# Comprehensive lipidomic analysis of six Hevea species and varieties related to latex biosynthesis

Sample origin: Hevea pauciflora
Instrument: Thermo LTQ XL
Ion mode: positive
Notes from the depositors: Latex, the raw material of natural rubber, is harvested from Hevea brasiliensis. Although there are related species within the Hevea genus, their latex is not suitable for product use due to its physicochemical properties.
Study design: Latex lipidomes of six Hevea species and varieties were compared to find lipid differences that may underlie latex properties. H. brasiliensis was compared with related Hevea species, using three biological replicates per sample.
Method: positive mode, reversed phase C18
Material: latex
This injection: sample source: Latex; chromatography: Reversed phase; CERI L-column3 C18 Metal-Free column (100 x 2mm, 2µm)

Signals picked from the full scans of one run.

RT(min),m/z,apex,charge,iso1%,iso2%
25.80,952.8,4.5e4,1,56,-
25.80,957.7,2.7e4,1,68,-
25.80,403.3,1.7e4,-,-,-
25.80,991.8,1.7e4,1,72,-
25.80,734.6,1.5e4,1,57,-
25.80,706.6,1.3e4,-,-,-
25.80,429.3,1.1e4,-,-,-
25.87,1231.0,2.9e4,1,55,-
25.87,1235.9,2.5e4,1,74,-
25.87,863.7,1.7e4,-,-,-
25.87,842.7,1.3e4,-,-,-
25.94,1038.9,1.9e4,-,-,-
25.94,786.7,1.3e4,1,80,-
25.94,868.7,1.1e4,1,48,-
26.01,894.8,1.3e5,1,60,-
26.01,949.7,3.1e4,-,-,-
26.01,1043.8,1.6e4,1,51,-
26.01,597.5,1.6e4,-,-,-
26.07,894.8,1.1e5,1,74,-
26.07,922.8,7.5e4,1,86,-
26.07,1064.9,6.1e4,1,79,-
26.07,766.6,5.3e4,1,49,10
26.07,1069.8,3.8e4,1,78,-
26.07,1092.9,3.6e4,1,79,-
26.07,1276.4,3.1e4,1,120,-
26.07,680.6,2.8e4,1,63,19
26.07,663.6,1.7e4,1,30,-
26.07,749.6,1.5e4,-,-,-
26.07,881.7,1.3e4,-,-,-
26.14,907.7,1.7e5,1,69,23
26.14,952.8,1.4e5,1,64,25
26.14,683.6,5.4e4,-,-,-
26.14,925.8,3.5e4,-,-,-
26.14,950.8,3.3e4,1,74,-
26.14,929.7,3.3e4,1,70,-
26.14,945.7,2.4e4,-,-,-
26.14,1082.9,1.2e4,-,-,-
26.21,792.7,1.6e4,-,-,-
26.21,994.8,1.0e4,-,-,-
26.28,852.7,1.7e4,1,65,-
